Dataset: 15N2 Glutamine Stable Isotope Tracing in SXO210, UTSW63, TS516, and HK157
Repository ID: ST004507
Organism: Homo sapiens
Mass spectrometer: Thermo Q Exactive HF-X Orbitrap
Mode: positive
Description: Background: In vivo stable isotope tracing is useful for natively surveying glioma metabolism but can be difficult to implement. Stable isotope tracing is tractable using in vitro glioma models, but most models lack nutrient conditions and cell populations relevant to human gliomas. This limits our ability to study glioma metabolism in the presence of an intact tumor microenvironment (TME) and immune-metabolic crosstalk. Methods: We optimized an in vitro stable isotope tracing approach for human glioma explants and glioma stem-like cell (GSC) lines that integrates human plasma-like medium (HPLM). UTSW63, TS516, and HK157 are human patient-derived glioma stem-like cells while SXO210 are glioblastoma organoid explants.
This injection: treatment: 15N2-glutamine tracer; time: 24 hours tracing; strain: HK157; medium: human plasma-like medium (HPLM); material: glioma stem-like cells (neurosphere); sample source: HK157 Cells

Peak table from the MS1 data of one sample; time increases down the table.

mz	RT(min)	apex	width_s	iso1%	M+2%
188.091	7.17	7.6e4	10	-	-
130.049	7.17	5.5e4	6	-	-
210.079	7.17	5.5e4	12	-	-
261.183	7.17	3.9e4	14	-	-
198.035	7.19	2.3e5	7	-	-
198.103	7.19	1.4e5	6	-	-
253.043	7.19	1.2e5	22	-	-
113.116	7.19	1.1e5	16	-	-
261.097	7.19	7.4e4	8	-	-
100.093	7.19	5.7e4	7	-	-
97.039	7.19	5.3e4	27	-	-
317.981	7.19	3.8e4	9	-	-
310.187	7.21	3.0e5	7	-	-
113.111	7.21	2.9e5	5	-	-
280.008	7.21	2.8e5	8	-	-
395.169	7.21	2.6e5	6	-	-
224.841	7.21	1.9e5	12	-	-
274.000	7.21	1.3e5	6	-	-
439.132	7.21	1.3e5	6	-	-
408.118	7.21	1.1e5	7	-	-
300.010	7.21	1.0e5	10	-	-
186.123	7.21	7.4e4	21	-	-
343.003	7.21	5.0e4	8	-	-
139.111	7.21	4.7e4	19	-	-
112.075	7.21	3.1e4	14	-	-
264.034	7.23	2.9e5	8	-	-
417.150	7.23	2.4e5	6	-	-
199.085	7.23	1.8e5	7	-	-
295.981	7.23	1.2e5	8	-	-
315.984	7.23	1.1e5	7	-	-
461.114	7.23	1.1e5	7	-	-
300.859	7.23	6.1e4	13	-	-
455.106	7.23	5.7e4	6	-	-
448.116	7.23	5.3e4	23	-	-
380.148	7.23	4.7e4	9	-	-
94.045	7.23	4.4e4	22	-	-
263.060	7.23	4.0e4	13	-	-
77.623	7.23	3.9e4	9	-	-
195.122	7.23	3.6e4	12	-	-
156.980	7.23	3.2e4	14	-	-
